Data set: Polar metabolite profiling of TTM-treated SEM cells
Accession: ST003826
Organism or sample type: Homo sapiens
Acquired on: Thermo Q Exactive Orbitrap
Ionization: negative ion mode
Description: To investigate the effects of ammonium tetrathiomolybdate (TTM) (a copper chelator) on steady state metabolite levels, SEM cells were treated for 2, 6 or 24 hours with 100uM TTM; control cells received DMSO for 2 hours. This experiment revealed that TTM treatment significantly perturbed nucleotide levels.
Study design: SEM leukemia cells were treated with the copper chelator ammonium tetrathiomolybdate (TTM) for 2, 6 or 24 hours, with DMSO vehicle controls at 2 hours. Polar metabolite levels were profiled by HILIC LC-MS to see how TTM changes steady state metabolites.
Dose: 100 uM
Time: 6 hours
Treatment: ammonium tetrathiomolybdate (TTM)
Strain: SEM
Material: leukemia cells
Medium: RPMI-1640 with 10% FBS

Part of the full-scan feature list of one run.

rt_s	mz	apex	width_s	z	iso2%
572	259.045	2.1e6	54	-	-
572	309.046	1.8e6	28	-	-
572	361.077	1.6e6	13	-	-
572	153.019	1.3e6	59	-	-
572	202.035	1.3e6	13	-	-
572	351.057	1.0e6	21	-	-
572	395.083	9.2e5	39	-	-
572	243.050	9.1e5	41	-	-
572	272.041	9.1e5	28	-	-
572	216.051	8.6e5	16	-	-
572	147.043	8.3e5	10	-	-
572	339.057	7.5e5	24	-	-
572	279.071	6.4e5	37	-	-
572	381.067	6.2e5	20	-	-
572	327.035	6.0e5	30	-	-
572	313.056	5.5e5	28	-	-
572	245.049	5.3e5	22	-	-
572	435.077	5.2e5	24	-	-
572	397.099	5.1e5	24	-	-
572	248.058	4.7e5	10	-	-
572	425.093	4.7e5	15	-	-
572	243.014	4.5e5	31	-	-
572	224.020	4.3e5	46	-	-
572	178.043	3.9e5	17	-	-
572	249.025	3.3e5	13	-	-
572	324.093	2.9e5	23	-	-
572	436.090	2.6e5	11	-	-
572	459.077	2.6e5	13	-	-
573	198.040	3.3e6	24	1	-
573	393.067	2.7e6	21	-	-
573	162.040	1.5e6	13	-	-
573	227.019	1.5e6	16	-	-
573	314.051	1.4e6	16	-	-
573	351.073	1.3e6	15	-	-
573	240.051	1.3e6	14	-	-
573	329.111	1.2e6	13	-	-
573	359.062	1.0e6	29	-	-
573	214.035	9.2e5	77	-	-
573	218.066	9.1e5	17	-	-
573	270.061	9.1e5	18	-	-
573	298.056	8.6e5	21	-	-
573	139.040	7.1e5	32	-	-
573	364.088	7.1e5	16	-	-
573	219.014	6.3e5	15	-	-
573	276.052	6.2e5	9	-	-
573	198.012	6.0e5	21	-	-
573	139.003	5.8e5	39	-	-
573	373.041	5.3e5	23	-	-
573	308.061	5.0e5	15	-	-
573	372.074	4.5e5	17	-	-
573	253.035	4.1e5	78	-	-
573	340.067	4.0e5	21	-	-
573	223.024	3.9e5	48	-	-
573	260.040	3.9e5	9	-	-
573	381.083	3.8e5	8	-	-
573	85.999	3.6e5	139	-	-
573	436.109	3.5e5	28	-	-
573	315.071	3.4e5	7	-	-
573	88.988	3.3e5	44	-	-
573	222.033	3.1e5	12	-	-
573	296.041	3.1e5	11	-	-
573	290.087	2.9e5	18	-	-
574	192.051	1.6e6	40	-	-
574	183.029	1.0e6	21	-	-
574	137.024	7.0e5	55	-	-
574	344.062	5.4e5	24	-	-
574	450.077	4.3e5	10	-	-
574	408.114	4.3e5	41	-	-
574	109.029	4.0e5	59	-	-
574	336.093	3.8e5	24	-	-
574	151.040	3.5e5	14	-	-
574	345.082	3.5e5	16	-	-
574	208.025	3.3e5	10	-	-
574	433.062	3.3e5	13	-	-
575	292.067	1.6e6	14	-	-
575	278.068	1.6e6	11	-	-
575	115.040	1.1e6	68	-	-
575	286.056	1.0e6	15	-	-
575	168.043	7.7e5	30	-	-
575	387.057	5.9e5	41	-	-
575	371.062	5.8e5	29	-	-
575	154.027	5.4e5	23	-	-
575	278.088	5.0e5	23	-	-
575	172.025	4.9e5	17	-	-
575	87.045	4.7e5	58	-	-
575	325.067	4.5e5	35	-	-
575	331.030	4.4e5	28	-	-
575	458.039	4.3e5	61	-	-
575	156.030	4.2e5	15	-	-
575	447.077	3.7e5	55	-	-
575	467.103	3.7e5	23	-	-
575	461.093	3.5e5	13	-	-
575	390.104	3.1e5	13	-	-
575	157.087	3.0e5	22	-	-
576	334.077	3.6e6	23	1	11
576	257.981	3.3e6	5	-	-
576	262.056	2.8e6	15	1	-
576	159.030	2.7e6	13	-	-
576	426.936	2.7e6	5	-	-
576	273.024	2.4e6	17	1	-
576	308.067	1.9e6	6	-	-
576	396.970	1.6e6	6	-	-
576	257.030	1.2e6	70	-	-
576	155.035	1.1e6	35	-	-
576	308.079	1.0e6	11	-	-
576	308.980	9.2e5	5	-	-
576	239.019	9.1e5	17	-	-
576	345.046	9.0e5	62	-	-
576	401.072	7.1e5	23	-	-
576	337.041	7.1e5	40	-	-
576	152.011	6.4e5	18	-	-
576	167.035	5.8e5	81	-	-
576	330.083	5.3e5	43	-	-
576	373.077	4.7e5	14	-	-
576	311.040	4.6e5	26	-	-
576	169.050	4.6e5	26	-	-
576	451.089	4.6e5	46	-	-
576	167.993	4.5e5	46	-	-
576	220.082	4.3e5	22	-	-
576	186.040	4.0e5	13	-	-
576	415.070	4.0e5	40	-	-
576	369.046	4.0e5	21	-	-
576	157.050	3.8e5	95	-	-
578	234.061	3.0e6	36	1	-
578	130.051	2.2e6	10	-	-
578	131.035	1.8e6	16	-	-
578	403.051	1.1e6	16	-	-
578	267.014	1.1e6	20	-	-
578	181.014	8.9e5	52	-	-
578	213.040	6.8e5	26	-	-
578	78.959	6.7e5	30	-	-
578	437.093	5.2e5	40	-	-
578	394.070	4.6e5	28	-	-
578	112.040	3.1e5	8	-	-
578	163.113	2.9e5	20	-	-
579	122.985	6.1e5	25	-	-
579	228.064	3.3e5	28	-	-
579	368.062	3.2e5	10	-	-
580	326.109	6.4e5	22	-	-
580	160.061	2.9e5	7	-	-
580	170.046	2.8e5	6	-	-
581	272.053	6.4e5	12	-	-
581	318.046	3.8e5	8	-	-
581	399.056	3.6e5	23	-	-
581	317.111	3.4e5	8	-	-
581	300.049	3.2e5	8	-	-
582	137.040	2.0e6	12	-	-
582	271.056	1.3e6	13	-	-
582	155.992	1.2e6	25	-	-
582	525.036	6.3e5	18	-	-
582	508.053	5.7e5	14	-	-
582	334.059	5.1e5	9	-	-
582	687.126	3.9e5	14	-	-
582	412.063	3.2e5	9	-	-
582	123.045	2.4e5	26	-	-
583	251.024	1.2e6	16	-	-
583	238.035	3.0e5	48	-	-
583	169.007	2.5e5	14	-	-
585	365.053	3.6e6	15	1	-
585	232.046	1.2e6	29	-	-
585	465.068	1.1e6	13	-	-
585	333.027	1.0e6	13	-	-
585	364.057	9.7e5	14	-	-
585	398.053	9.7e5	14	-	-
585	447.058	9.3e5	16	-	-
585	294.993	6.2e5	13	-	-
585	166.014	5.6e5	73	-	-
585	362.041	4.8e5	16	-	-
585	361.041	3.0e5	20	-	-
585	475.053	2.7e5	6	-	-
586	289.056	3.4e6	53	1	-
586	686.123	1.4e6	16	-	-
586	412.034	4.1e5	16	-	-
586	361.057	3.2e5	7	-	-
586	354.046	3.0e5	18	-	-
586	332.031	2.6e5	8	-	-
586	397.057	2.6e5	7	-	-
587	155.000	1.9e6	22	-	-
587	362.053	7.8e5	12	-	-
587	435.058	4.0e5	9	-	-
588	363.036	2.0e6	15	-	-
588	374.085	1.3e6	15	-	-
588	507.061	1.2e6	14	-	-
588	461.074	8.7e5	20	-	-
588	502.980	4.8e5	8	-	-
588	237.003	3.8e5	37	-	-
588	717.065	3.3e5	14	-	-
588	217.016	2.8e5	7	-	-
588	285.061	2.7e5	18	-	-
589	425.002	2.4e6	10	1	-
589	405.028	1.5e6	12	-	-
589	230.030	1.3e6	20	-	-
589	390.036	1.1e6	9	-	-
589	118.998	1.1e6	16	-	-
589	332.062	1.0e6	45	-	-
589	213.001	9.3e5	13	-	-
589	113.024	9.0e5	52	-	-
589	72.993	7.5e5	14	-	-
589	126.019	7.0e5	36	-	-
589	383.046	4.9e5	13	-	-
